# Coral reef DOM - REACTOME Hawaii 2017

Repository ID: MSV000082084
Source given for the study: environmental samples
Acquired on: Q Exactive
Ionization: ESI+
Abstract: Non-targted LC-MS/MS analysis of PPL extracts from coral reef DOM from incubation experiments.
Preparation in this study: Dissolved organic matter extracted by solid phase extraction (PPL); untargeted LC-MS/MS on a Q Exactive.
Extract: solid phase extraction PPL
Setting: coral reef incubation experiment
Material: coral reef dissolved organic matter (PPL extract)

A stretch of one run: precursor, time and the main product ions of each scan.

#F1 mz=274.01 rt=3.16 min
182.9440	2
210.9386	4
228.9496	60
255.9967	100
274.0070	30

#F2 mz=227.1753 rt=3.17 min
83.0856	4
100.1121	100
209.1650	32
227.1756	45

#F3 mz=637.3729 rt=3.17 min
133.0645	2
135.0807	2
177.1149	100
178.1227	65
221.1650	95
592.3148	17

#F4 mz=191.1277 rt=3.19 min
75.0443	30
79.0543	4
87.0805	7
97.0648	72
115.0754	100
117.0910	4
139.9821	2
167.9771	4

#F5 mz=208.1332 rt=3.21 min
75.0443	3
79.0544	3
87.0805	3
91.0542	3
97.0648	26
105.0699	12
115.0753	100
117.0910	11
133.0647	11
151.0754	41
163.0390	25
163.0753	5
191.1278	7
208.1332	28

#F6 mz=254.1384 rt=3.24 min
177.0543	3
179.0703	100
208.0970	3
209.0809	68
222.1125	6
254.1388	36

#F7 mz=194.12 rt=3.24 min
91.0542	5
105.0699	5
118.0944	3
121.0648	3
133.0647	4
135.0440	18
149.0598	100
151.0753	13
162.0914	3
163.0393	3
194.1175	51

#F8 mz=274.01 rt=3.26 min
210.9389	4
228.9496	56
255.9966	100
274.0070	29

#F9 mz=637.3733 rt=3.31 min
133.0648	3
177.1148	100
178.1227	66
221.1650	100
592.3146	17

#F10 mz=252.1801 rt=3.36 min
111.0861	100
135.0806	9
151.0755	7
164.1064	16
177.1147	7
178.1225	10
190.0859	6
190.1591	8
206.0817	8
206.1179	8
216.0660	12
234.0756	20
234.1119	17
234.1492	8

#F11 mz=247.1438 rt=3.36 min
95.0491	11
107.0731	3
124.0871	1
131.0731	2
134.0964	5
136.0757	32
160.1129	1
174.1277	8
184.1121	7
202.1227	25
204.1020	1
212.1071	6
229.1341	4
247.1441	100

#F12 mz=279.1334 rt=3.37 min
147.0916	100
149.0234	5
163.0863	3
203.1181	9
233.1281	2
247.1075	20
261.1229	8
262.1070	2
279.1337	30
